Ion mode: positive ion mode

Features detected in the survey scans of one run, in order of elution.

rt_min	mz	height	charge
6.56	399.175	5.8e3	-
6.56	524.363	2.9e3	-
6.56	367.285	2.3e3	-
6.56	355.068	2.2e3	-
6.56	508.304	3.7e3	1
6.56	371.099	2.3e3	-
6.57	718.530	3.5e3	1
6.57	428.339	2.4e3	-
6.57	257.975	2.4e3	-
6.57	216.950	2.0e3	-
6.58	282.903	3.4e3	-
6.58	674.505	5.0e3	1
6.58	510.354	4.7e3	-
6.59	169.046	2.9e3	-
6.59	266.935	2.2e3	-
6.60	282.907	3.5e3	-
6.61	445.335	3.6e3	-
6.61	236.999	1.9e3	-
6.61	630.478	5.9e3	1
6.61	466.322	3.2e3	-
6.61	824.537	2.7e3	1
6.63	326.378	3.0e3	-
6.63	413.265	2.7e3	-
6.63	586.452	8.2e3	1
6.63	486.296	6.3e3	1
6.63	251.636	5.5e3	2
6.63	509.375	5.2e3	-
6.63	273.663	5.0e3	-
6.63	502.261	4.7e3	-
6.63	459.219	4.3e3	-
6.63	530.360	2.2e3	1
6.64	293.661	4.7e3	2
6.64	780.510	5.5e3	1
6.64	506.358	4.5e3	1
6.64	570.353	2.3e3	-
6.65	542.425	9.8e3	1
6.66	414.357	6.7e3	1
6.66	468.310	6.5e3	1
6.66	440.412	4.4e3	1
6.66	341.265	2.7e3	-
6.66	503.354	2.4e3	-
6.67	498.400	1.0e4	1
6.67	736.481	7.3e3	1
6.67	217.107	4.6e3	-
6.67	297.239	3.5e3	1
6.67	176.553	2.0e3	-
6.68	256.954	2.5e3	-
6.68	454.373	9.1e3	1
6.68	459.328	4.5e3	1
6.69	255.945	9.9e3	-
6.69	125.086	3.6e3	-
6.69	368.352	1.2e4	-
6.69	692.458	6.1e3	1
6.69	393.322	4.3e3	-
6.69	766.534	2.0e3	1
6.70	415.303	8.5e3	1
6.70	410.347	5.7e3	1
6.70	393.317	4.5e3	-
6.70	255.942	9.1e3	-
6.70	722.504	3.1e3	1
6.70	472.362	1.9e3	-
6.71	151.096	6.0e3	-
6.71	343.224	5.5e3	1
6.71	311.278	3.2e3	-
6.71	366.320	3.0e3	-
6.71	389.221	2.8e3	-
6.71	330.244	2.8e3	-
6.71	705.579	2.1e3	-
6.72	394.349	4.6e3	1
6.72	228.233	5.2e3	-
6.72	705.587	2.4e3	-
6.73	229.142	3.2e3	-
6.73	452.313	6.9e3	-
6.73	678.478	4.2e3	1
6.73	603.534	2.8e3	-
6.74	648.433	5.9e3	1
6.75	788.609	2.5e3	-
6.75	609.343	2.0e3	1
6.75	634.450	5.2e3	1
6.76	255.945	9.0e3	-
6.76	282.903	3.3e3	-
6.77	590.426	6.6e3	1
6.77	82.014	2.3e3	-
6.77	218.148	2.2e3	-
6.77	257.975	2.2e3	-
6.77	604.404	4.8e3	-
6.77	282.907	3.1e3	-
6.78	428.333	2.4e3	-
6.79	370.354	8.0e3	-
6.79	546.399	6.5e3	1
6.79	677.340	4.8e3	1
6.79	445.331	3.0e3	-
6.80	490.330	5.9e3	1
6.80	82.019	2.4e3	-
6.80	173.132	2.0e3	-
6.80	229.142	3.1e3	-
6.81	560.380	4.2e3	1
6.81	372.269	2.2e3	-
6.81	421.230	2.2e3	-
6.81	502.374	4.8e3	1
6.81	463.302	3.4e3	-
6.81	507.328	2.9e3	-
6.81	226.154	2.6e3	-
6.82	273.914	4.0e3	-
6.82	788.618	2.9e3	-
6.82	226.160	2.8e3	-
6.83	217.107	4.7e3	-
6.83	282.903	3.2e3	-
6.83	458.346	2.5e3	1
6.83	472.364	2.4e3	-
6.84	375.249	5.1e3	1
6.84	419.275	4.9e3	1
6.84	398.763	2.8e3	-
6.84	82.015	2.4e3	-
6.85	516.355	3.8e3	1
6.85	452.312	1.2e4	1
6.85	453.312	2.5e3	-
6.86	398.766	2.5e3	-
6.87	129.979	2.1e3	-
6.88	360.361	7.5e3	1
6.88	705.588	2.8e3	-
6.88	504.305	3.2e3	-
6.88	260.638	2.8e3	-
6.89	450.354	6.5e3	1
6.89	369.122	2.6e3	-
6.89	330.245	3.8e3	-
6.89	428.585	2.9e3	-
6.89	705.580	2.8e3	-
6.90	281.662	6.5e3	2
6.91	104.106	7.7e3	-
6.91	546.353	6.6e3	1
6.91	608.324	2.5e3	-
6.92	605.330	2.6e3	1
6.92	229.142	3.2e3	-
6.94	197.915	2.0e3	-
6.94	476.369	2.5e3	-
6.95	734.561	2.6e3	-
6.96	125.085	4.5e3	-
6.96	282.907	3.1e3	-
6.96	398.760	2.9e3	-
6.96	504.344	2.6e3	-
6.96	266.935	2.2e3	-
6.96	256.954	2.2e3	-
6.96	464.748	2.0e3	-
6.97	312.363	6.0e3	1
6.97	844.536	2.6e3	-
6.97	166.106	2.1e3	-
6.97	309.204	9.2e3	1
6.97	124.958	2.3e3	-
6.98	412.777	3.7e3	-
6.98	688.519	3.7e3	1
6.98	472.358	2.5e3	-
6.98	341.265	2.2e3	-
6.98	400.377	4.2e3	1
6.98	297.239	3.5e3	-
6.98	166.103	2.0e3	-
6.98	117.958	2.0e3	-
7.00	644.493	5.4e3	-
7.00	229.139	3.1e3	-
7.00	273.917	3.6e3	-
7.00	285.241	3.6e3	-
7.00	387.205	2.5e3	-
7.01	188.921	1.1e4	-
7.01	321.211	8.7e3	-
7.01	280.098	7.6e3	-
7.01	101.950	6.8e3	-
7.01	151.035	5.3e3	-
7.01	338.342	5.2e3	-
7.01	100.113	4.1e3	-
7.01	511.282	3.0e3	-
7.01	77.039	2.6e3	-
7.01	319.192	2.2e3	-
7.02	441.186	6.0e3	1
7.02	255.945	5.7e3	-
7.02	600.467	7.9e3	1
7.02	399.216	4.1e3	-
7.02	448.289	3.4e3	-
7.02	403.234	2.3e3	-
7.02	798.537	1.9e3	-
7.03	480.404	1.1e4	1
7.03	269.643	7.6e3	2
7.03	566.275	7.2e3	1
7.03	518.253	4.3e3	1
7.03	302.614	2.8e3	-
7.03	477.227	1.1e4	-
7.03	538.242	7.4e3	1
7.03	461.264	4.6e3	1
7.03	310.309	4.5e3	1
7.03	501.297	4.1e3	2
7.03	588.258	3.3e3	-
7.03	475.280	2.4e3	-
7.03	500.246	2.2e3	-
7.03	290.140	2.1e3	-
7.03	583.268	2.1e3	-
7.04	273.163	2.8e3	-
7.04	522.317	8.1e3	2
7.04	339.287	2.9e3	1
7.05	556.443	9.4e3	1
7.05	522.322	8.2e3	2
7.05	258.130	2.9e3	-
7.05	561.397	2.2e3	-
7.05	177.956	2.0e3	-
7.05	283.175	2.0e3	-
7.05	487.281	1.0e4	-
7.05	631.328	5.5e3	1
7.05	665.463	5.1e3	-
7.05	546.593	4.8e3	-
7.05	614.335	2.9e3	1
7.05	303.191	2.7e3	1
7.06	506.360	8.4e3	1
7.06	543.344	7.6e3	2
7.06	625.313	6.5e3	-
7.06	592.346	4.3e3	1
7.06	626.303	3.8e3	1
7.06	291.169	3.5e3	-
7.06	530.377	3.2e3	-
7.06	311.163	2.7e3	-
7.06	294.189	2.6e3	-
7.06	646.279	2.5e3	-
7.06	630.301	2.3e3	-
7.06	323.638	8.5e3	2
7.06	788.609	4.2e3	-
7.06	332.625	3.9e3	-
7.06	315.648	3.3e3	2
7.06	517.369	3.0e3	-
7.06	294.185	2.9e3	2
7.06	661.452	2.1e3	2
7.07	512.416	1.1e4	1
7.07	735.415	1.1e4	1
7.08	355.283	3.6e3	-
7.08	600.404	2.4e3	-
7.08	229.139	3.4e3	-
7.08	376.320	2.8e3	1
7.09	468.389	1.0e4	1
7.09	473.345	5.4e3	-
7.10	115.963	5.2e3	-
7.10	407.335	4.2e3	-
7.11	429.318	8.4e3	1
7.11	424.363	4.7e3	1
7.11	232.890	2.8e3	-
7.11	603.539	3.3e3	-
7.11	516.390	2.4e3	-
7.11	408.367	2.0e3	-
7.12	385.291	9.3e3	1
7.12	363.311	4.9e3	-
7.12	282.903	2.3e3	-
7.12	266.935	2.3e3	-
7.12	280.263	2.0e3	-
7.13	341.265	7.8e3	1
7.13	225.911	6.9e3	-
7.13	297.239	3.9e3	1
7.13	508.340	5.7e3	1
7.14	217.104	5.6e3	-
7.14	425.266	1.1e4	1
7.14	370.356	4.8e3	-
7.14	238.943	2.2e3	-
7.15	403.282	4.4e3	1
7.15	311.258	4.2e3	1
7.15	294.670	2.8e3	-
7.15	329.269	2.7e3	-
7.15	516.383	2.2e3	-
7.15	311.254	4.2e3	1
7.15	237.222	3.2e3	-
7.16	572.369	3.1e3	1
7.16	504.344	3.0e3	-
7.16	237.219	2.8e3	-
7.16	273.914	3.8e3	-
7.16	391.778	2.2e3	-
7.17	479.330	1.9e3	-
7.17	359.241	2.1e3	-
7.18	229.142	3.7e3	-
7.18	709.495	3.0e3	-
7.18	280.098	2.1e3	-
7.19	371.766	4.0e3	2
7.19	239.969	3.4e3	1
7.19	526.314	1.2e4	1
7.19	412.777	4.6e3	1
7.19	409.293	2.8e3	-
7.19	282.903	2.1e3	-
7.20	744.575	2.0e3	-
7.20	508.303	2.3e3	-
7.21	341.303	2.9e3	1
7.21	548.296	2.7e3	-
7.21	341.178	9.9e3	1
7.21	359.150	3.1e3	-
7.22	768.567	2.7e3	-
7.22	252.643	9.6e3	2
7.22	735.415	7.4e3	1
7.22	461.234	4.0e3	1
7.22	300.290	2.0e3	-
7.22	534.303	2.0e3	-
7.23	466.549	9.8e3	-
7.23	504.278	8.0e3	1
7.23	294.314	4.3e3	1
7.23	751.404	3.0e3	-
7.24	522.248	3.8e3	-
7.24	337.272	2.7e3	-
7.24	550.283	2.4e3	1
7.24	280.095	2.2e3	-
7.24	263.237	2.1e3	-
7.25	508.376	6.4e3	1
7.25	733.406	5.2e3	1
7.25	768.579	2.3e3	-
7.26	401.267	6.7e3	1
7.26	379.283	6.5e3	-
7.26	209.119	3.3e3	2
7.26	401.263	7.3e3	1
7.26	388.393	4.9e3	1
7.26	744.565	2.4e3	-
7.26	516.389	2.1e3	-
7.27	374.301	5.1e3	1
7.27	445.121	2.4e3	-
7.27	338.346	2.0e3	-
7.28	189.113	1.9e3	-
7.28	279.229	1.1e4	1
7.28	479.330	2.1e3	-
7.29	317.179	5.8e3	1
7.29	335.154	3.3e3	-
7.30	217.104	5.6e3	-
7.31	751.414	6.1e3	-
7.31	372.267	3.2e3	-
7.32	752.516	4.0e3	-
7.32	492.345	8.3e3	-
7.33	245.227	7.4e3	1
7.33	393.230	2.4e3	-
7.33	355.283	9.3e3	1
7.33	319.194	4.2e3	1
7.33	423.259	2.9e3	1
7.33	456.227	2.7e3	-
7.33	189.129	2.5e3	-
7.35	445.336	3.0e3	-
7.35	536.410	2.7e3	-
7.35	280.098	2.8e3	-
7.35	273.914	2.7e3	-
7.36	340.393	6.0e3	-
7.36	311.256	2.7e3	1
7.37	702.540	3.6e3	-
7.37	236.073	2.0e3	-
7.38	305.158	2.1e3	-
7.38	601.520	2.2e3	-
7.39	362.236	3.2e3	-
7.39	201.975	2.9e3	-
7.39	229.142	4.0e3	-
7.39	658.510	3.4e3	1
7.39	167.986	2.5e3	-
7.40	478.327	8.1e3	1
7.40	258.130	2.7e3	-
7.40	560.410	2.1e3	-
7.41	735.415	9.1e3	1
7.41	189.113	2.1e3	-
7.41	614.485	3.5e3	1
7.41	445.339	3.0e3	-
7.42	284.910	2.7e3	-
7.42	111.091	2.2e3	-
7.43	400.771	2.9e3	2
7.43	391.778	2.2e3	-
7.44	570.461	4.5e3	1
7.44	399.258	1.9e3	-
7.45	258.133	2.4e3	-
7.46	111.019	2.1e3	-
7.46	435.180	4.6e3	1
7.46	526.436	3.8e3	1
7.46	518.364	2.0e3	-
7.47	373.210	1.0e4	1
7.47	311.236	8.4e3	1
7.47	351.217	6.2e3	1
7.47	824.552	2.2e3	1
7.47	293.224	2.2e3	-
7.47	453.156	2.1e3	-
7.47	723.499	2.0e3	-
7.47	742.534	2.3e3	-
7.47	497.154	2.3e3	-
7.47	453.162	2.2e3	-
7.48	482.408	3.5e3	-
7.48	735.586	2.3e3	-
7.48	730.529	4.7e3	-
7.48	560.411	2.4e3	-
7.48	305.245	2.2e3	-
7.48	764.543	2.2e3	-
7.48	487.364	1.9e3	-
7.49	359.241	2.6e3	-
7.49	562.425	2.4e3	1
7.49	111.091	2.1e3	-
7.49	679.418	4.1e3	1
7.50	378.298	4.5e3	-
7.50	443.337	2.6e3	-
7.50	220.026	1.9e3	-
7.50	625.516	2.1e3	-
7.51	332.334	1.1e4	-
7.51	198.942	9.5e3	-
7.51	101.951	8.4e3	-
7.51	280.099	7.2e3	-
7.51	255.947	5.2e3	-
7.51	310.311	5.0e3	-
7.51	147.088	2.8e3	-
7.51	256.263	8.8e3	1
7.51	728.572	4.3e3	-
7.51	284.910	3.0e3	-
7.51	258.130	2.6e3	-
7.51	742.551	2.4e3	-
